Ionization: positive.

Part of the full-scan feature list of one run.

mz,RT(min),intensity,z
427.291,16.82,3.8e1,-
541.552,16.82,2.5e1,-
487.375,16.82,2.5e1,-
575.529,16.82,2.5e1,-
531.386,16.82,2.1e1,-
616.575,16.83,5.5e1,-
593.570,16.83,4.7e1,-
621.449,16.83,4.3e1,-
667.596,16.83,3.1e1,-
515.372,16.83,2.3e1,-
580.580,16.84,8.4e1,-
662.643,16.84,7.2e1,-
650.646,16.84,7.0e1,-
644.607,16.84,5.7e1,-
538.530,16.84,5.5e1,-
273.167,16.84,4.6e1,-
649.633,16.84,4.2e1,-
533.474,16.84,2.7e1,-
468.449,16.84,2.1e1,-
566.559,16.84,7.2e1,-
652.661,16.84,5.3e1,-
496.485,16.84,3.0e1,-
598.622,16.84,3.0e1,-
520.478,16.84,2.9e1,-
539.521,16.84,2.5e1,-
559.501,16.84,2.4e1,-
637.641,16.85,4.3e1,-
645.612,16.85,4.2e1,-
427.285,16.85,4.2e1,-
441.303,16.85,4.0e1,-
585.492,16.85,2.5e1,-
568.576,16.86,6.3e1,-
686.654,16.86,3.6e1,-
229.143,16.86,3.5e1,-
537.517,16.86,3.3e1,-
683.631,16.86,3.0e1,-
569.567,16.86,2.9e1,-
748.737,16.86,2.7e1,-
102.126,16.86,2.6e1,-
595.588,16.87,6.3e1,-
579.555,16.87,5.4e1,-
633.612,16.87,4.7e1,-
642.591,16.87,4.5e1,-
688.662,16.87,4.5e1,-
670.617,16.87,4.3e1,-
593.581,16.87,4.2e1,-
548.516,16.87,4.2e1,-
540.551,16.87,4.1e1,-
498.498,16.87,2.6e1,-
740.690,16.87,2.2e1,-
362.924,16.87,2.1e1,-
226.952,16.88,6.5e1,-
550.532,16.88,6.0e1,-
574.524,16.88,5.6e1,-
647.628,16.88,5.3e1,-
536.509,16.88,4.7e1,-
656.610,16.88,4.0e1,-
666.687,16.88,3.8e1,-
182.190,16.88,3.4e1,-
632.599,16.89,7.6e1,-
576.546,16.89,6.6e1,-
692.675,16.89,5.9e1,-
658.617,16.89,5.7e1,-
614.551,16.89,4.1e1,-
588.550,16.89,3.9e1,-
553.546,16.89,3.9e1,-
565.537,16.89,3.6e1,-
698.643,16.89,3.5e1,-
599.515,16.89,3.3e1,-
730.723,16.89,2.9e1,-
597.615,16.89,2.7e1,-
575.408,16.89,2.3e1,-
265.963,16.90,5.6e1,-
554.556,16.90,5.1e1,-
672.635,16.90,4.9e1,-
710.659,16.90,3.7e1,-
533.466,16.90,3.7e1,-
534.498,16.90,3.6e1,-
215.127,16.90,3.3e1,-
627.555,16.90,3.0e1,-
569.581,16.90,2.7e1,-
547.505,16.90,2.5e1,-
186.149,16.90,2.1e1,-
674.649,16.90,5.9e1,-
644.594,16.90,5.7e1,-
562.527,16.90,4.7e1,-
158.965,16.90,4.6e1,-
526.528,16.90,4.5e1,1
567.565,16.90,4.5e1,-
629.579,16.90,4.1e1,-
595.595,16.90,4.0e1,-
600.535,16.90,3.9e1,-
546.496,16.90,3.6e1,-
587.520,16.90,3.1e1,-
558.506,16.90,2.3e1,-
676.657,16.91,7.4e1,-
621.606,16.91,5.1e1,-
538.538,16.91,4.2e1,-
626.561,16.91,3.6e1,-
537.506,16.91,3.6e1,-
563.524,16.91,3.6e1,-
696.634,16.91,3.0e1,-
561.505,16.91,2.9e1,-
719.705,16.91,2.8e1,-
583.591,16.91,2.7e1,-
525.515,16.91,2.4e1,-
639.539,16.91,2.3e1,-
511.505,16.91,2.2e1,-
570.587,16.91,2.2e1,-
611.534,16.91,2.2e1,-
648.633,16.92,7.6e1,-
638.644,16.92,6.8e1,-
646.612,16.92,6.5e1,-
273.164,16.92,5.1e1,-
581.582,16.92,4.7e1,-
591.558,16.92,4.4e1,-
588.543,16.92,4.3e1,-
522.497,16.92,4.1e1,-
589.540,16.92,3.9e1,-
686.660,16.92,3.9e1,-
656.599,16.92,3.8e1,-
710.672,16.92,3.3e1,-
391.287,16.92,3.0e1,-
555.558,16.92,2.9e1,-
736.689,16.92,2.6e1,-
469.917,16.92,2.3e1,-
664.655,16.93,6.5e1,-
651.657,16.93,5.5e1,-
602.550,16.93,5.2e1,-
623.629,16.93,4.2e1,-
540.539,16.93,3.9e1,-
414.272,16.93,3.2e1,-
430.906,16.93,2.5e1,-
443.333,16.93,2.1e1,-
552.546,16.94,6.3e1,-
619.581,16.94,5.0e1,-
129.988,16.94,4.3e1,-
702.669,16.94,4.2e1,-
577.547,16.94,3.9e1,-
670.617,16.94,3.1e1,-
487.360,16.94,2.6e1,-
624.639,16.95,4.9e1,-
538.528,16.95,4.8e1,-
585.507,16.95,2.1e1,-
952.595,16.96,7.1e1,1
146.982,16.97,2.6e1,-
973.526,16.97,2.3e1,-
193.160,16.98,4.7e1,-
976.533,16.98,4.3e1,-
637.537,16.98,2.2e1,-
679.657,16.99,8.5e1,-
254.247,16.99,7.7e1,-
1897.152,16.99,5.4e1,1
678.300,16.99,5.3e1,-
184.171,16.99,2.4e1,-
341.902,17.00,8.8e1,-
240.232,17.00,7.6e1,-
392.311,17.00,6.9e1,-
268.261,17.00,6.8e1,-
282.278,17.00,5.6e1,-
226.218,17.00,5.1e1,-
390.300,17.00,4.6e1,-
198.187,17.00,4.5e1,-
431.325,17.00,4.5e1,-
1896.114,17.00,3.9e1,-
384.343,17.00,3.3e1,-
242.210,17.00,3.2e1,-
342.920,17.00,2.8e1,-
170.155,17.00,2.5e1,-
284.183,17.01,7.3e1,-
376.316,17.01,6.6e1,-
1127.480,17.01,4.2e1,1
211.170,17.01,3.2e1,-
249.168,17.01,3.7e1,-
718.727,17.01,2.5e1,-
650.662,17.02,8.0e1,-
341.369,17.02,5.3e1,-
975.558,17.02,4.9e1,-
1095.536,17.02,2.8e1,-
969.639,17.02,2.2e1,-
1028.561,17.03,8.6e1,-
553.543,17.03,2.8e1,-
779.484,17.03,2.5e1,-
951.537,17.03,2.2e1,-
1066.563,17.04,5.9e1,1
887.443,17.04,3.5e1,-
915.453,17.05,7.4e1,-
413.265,17.05,7.2e1,-
1001.511,17.05,4.1e1,-
556.572,17.05,3.7e1,-
520.486,17.05,3.2e1,-
532.478,17.05,2.8e1,-
555.563,17.05,2.7e1,-
922.463,17.05,2.2e1,-
648.641,17.06,7.9e1,-
609.605,17.06,5.1e1,-
617.573,17.06,4.5e1,-
597.611,17.06,3.5e1,-
611.621,17.06,3.2e1,-
995.521,17.06,2.9e1,-
542.558,17.06,2.4e1,-
1066.576,17.06,5.5e1,-
631.587,17.06,5.3e1,-
628.575,17.06,5.3e1,-
888.498,17.06,4.5e1,-
619.446,17.06,2.6e1,-
368.387,17.07,6.8e1,-
688.672,17.07,6.7e1,-
651.653,17.07,5.5e1,-
700.671,17.07,4.5e1,-
888.512,17.07,3.9e1,-
1007.583,17.07,3.7e1,-
1021.649,17.07,2.5e1,-
792.579,17.07,2.2e1,-
652.652,17.08,7.5e1,-
692.685,17.08,7.1e1,-
548.509,17.08,5.2e1,-
574.525,17.08,5.0e1,-
615.552,17.08,4.5e1,-
659.622,17.08,4.4e1,-
645.599,17.08,4.4e1,-
696.653,17.08,4.1e1,-
653.672,17.08,3.3e1,-
758.729,17.08,2.2e1,-
566.565,17.09,7.9e1,-
660.633,17.09,6.9e1,-
686.642,17.09,5.7e1,1
642.589,17.09,5.4e1,-
560.518,17.09,5.1e1,-
581.580,17.09,5.0e1,-
605.584,17.09,4.9e1,-
508.481,17.09,4.3e1,1
487.358,17.09,4.3e1,-
601.527,17.09,3.5e1,-
229.141,17.09,3.3e1,-
399.316,17.09,3.2e1,-
821.532,17.09,3.1e1,-
907.480,17.09,2.5e1,-
1104.742,17.09,2.2e1,-
582.597,17.10,8.1e1,-
590.566,17.10,7.4e1,-
524.511,17.10,6.3e1,-
522.498,17.10,4.9e1,-
443.316,17.10,4.8e1,-
744.721,17.10,3.9e1,-
1103.754,17.10,2.9e1,-
215.127,17.10,2.7e1,-
362.921,17.10,2.4e1,-
664.666,17.11,9.1e1,-
550.529,17.11,6.9e1,1
670.614,17.11,5.5e1,-
526.522,17.11,5.1e1,-
736.538,17.11,5.1e1,1
510.495,17.11,3.8e1,-
669.601,17.11,3.7e1,-
561.515,17.11,3.3e1,-
730.713,17.11,3.1e1,-
146.980,17.11,3.0e1,-
497.484,17.11,2.7e1,-
737.528,17.11,2.5e1,-
528.537,17.11,2.2e1,-
484.489,17.11,2.2e1,-
552.550,17.12,8.2e1,-
638.650,17.12,8.2e1,1
593.574,17.12,7.5e1,-
630.591,17.12,7.0e1,-
747.523,17.12,6.7e1,-
718.693,17.12,4.8e1,-
691.677,17.12,4.6e1,-
1001.502,17.12,3.0e1,1
689.161,17.12,2.9e1,-
635.624,17.12,6.9e1,-
661.639,17.12,5.2e1,-
512.510,17.12,3.7e1,-
537.516,17.12,3.5e1,-
643.601,17.12,3.2e1,-
494.458,17.12,3.2e1,-
680.479,17.12,3.1e1,-
685.628,17.12,3.0e1,-
521.475,17.12,2.4e1,-
698.228,17.12,2.2e1,-
603.563,17.13,6.0e1,-
860.591,17.13,3.3e1,-
583.599,17.13,3.2e1,-
752.711,17.13,2.4e1,-
559.489,17.13,2.3e1,-
420.321,17.14,6.2e1,-
518.468,17.14,2.7e1,-
511.491,17.14,2.6e1,-
632.600,17.15,8.2e1,-
684.210,17.15,3.8e1,-
599.534,17.15,3.1e1,-
544.490,17.15,2.5e1,-
692.700,17.16,7.0e1,-
595.592,17.16,6.8e1,-
672.634,17.16,6.7e1,-
645.597,17.16,5.7e1,-
704.688,17.16,5.6e1,-
700.654,17.16,5.3e1,-
510.495,17.16,5.1e1,-
539.525,17.16,4.9e1,-
575.522,17.16,4.5e1,-
399.310,17.16,4.5e1,-
710.685,17.16,3.8e1,-
572.510,17.16,3.8e1,-
689.668,17.16,3.6e1,-
541.545,17.16,2.3e1,-
564.544,17.17,9.0e1,-
552.545,17.17,7.0e1,-
647.617,17.17,6.6e1,-
614.562,17.17,5.8e1,-
663.647,17.17,5.8e1,-
656.613,17.17,5.6e1,-
597.613,17.17,4.5e1,-
728.694,17.17,4.3e1,-
742.697,17.17,3.2e1,-
713.659,17.17,3.0e1,-
582.591,17.17,8.6e1,-
607.597,17.17,6.5e1,-
524.519,17.17,5.7e1,-
673.637,17.17,5.3e1,-
129.989,17.17,4.2e1,-
712.666,17.17,4.0e1,-
570.470,17.17,2.7e1,-
717.685,17.17,2.5e1,-
686.197,17.17,2.4e1,-
540.545,17.18,6.7e1,-
548.515,17.18,5.9e1,-
601.541,17.18,5.2e1,-
522.496,17.18,5.2e1,-
587.532,17.18,3.5e1,-
469.925,17.18,3.0e1,-
607.410,17.18,2.8e1,-
616.574,17.19,7.5e1,-
562.527,17.19,7.2e1,-
588.538,17.19,6.8e1,-
593.565,17.19,6.3e1,-
668.620,17.19,6.0e1,-
420.316,17.19,5.6e1,-
760.737,17.19,3.8e1,-
532.476,17.19,3.3e1,-
464.382,17.19,2.6e1,-
630.580,17.20,8.8e1,-
666.675,17.20,7.8e1,-
961.555,17.20,7.3e1,-
700.666,17.20,5.0e1,-
615.557,17.20,4.7e1,-
597.601,17.20,4.7e1,-
670.623,17.20,4.7e1,-
569.576,17.20,4.1e1,-
556.579,17.20,3.3e1,-
146.985,17.20,3.0e1,-
1028.548,17.20,3.0e1,-
571.494,17.20,3.0e1,-
530.835,17.20,2.2e1,-
610.620,17.21,8.9e1,-
662.645,17.21,8.9e1,-
576.544,17.21,8.6e1,-
642.589,17.21,7.6e1,1
933.519,17.21,7.0e1,-
563.526,17.21,6.1e1,-
684.636,17.21,5.0e1,-
629.560,17.21,3.9e1,-
742.714,17.21,3.2e1,-
738.707,17.21,3.1e1,-
585.507,17.21,2.8e1,-
480.454,17.21,2.7e1,-
511.500,17.21,2.2e1,-
678.672,17.22,8.5e1,-
158.964,17.22,8.4e1,-
617.570,17.22,6.2e1,-
591.559,17.22,6.2e1,-
579.562,17.22,5.9e1,-
600.539,17.22,5.2e1,-
656.607,17.22,5.0e1,-
720.707,17.22,5.0e1,-
512.514,17.22,4.3e1,-
683.608,17.22,3.6e1,-
102.092,17.22,2.7e1,-
590.559,17.23,9.3e1,-
658.615,17.23,7.5e1,-
702.666,17.23,7.2e1,-
690.669,17.23,6.8e1,-
565.543,17.23,5.8e1,-
508.482,17.23,4.2e1,-
570.574,17.23,4.0e1,-
660.633,17.23,8.8e1,-
688.661,17.23,7.0e1,-
661.634,17.23,7.0e1,-
510.500,17.23,4.8e1,-
673.645,17.23,4.7e1,-
748.715,17.23,4.6e1,-
714.680,17.23,4.3e1,-
129.986,17.23,4.3e1,-
756.714,17.23,3.8e1,-
533.479,17.23,2.7e1,-
706.691,17.24,6.9e1,-
526.530,17.24,5.8e1,-
539.531,17.24,4.5e1,-
229.139,17.24,4.2e1,-
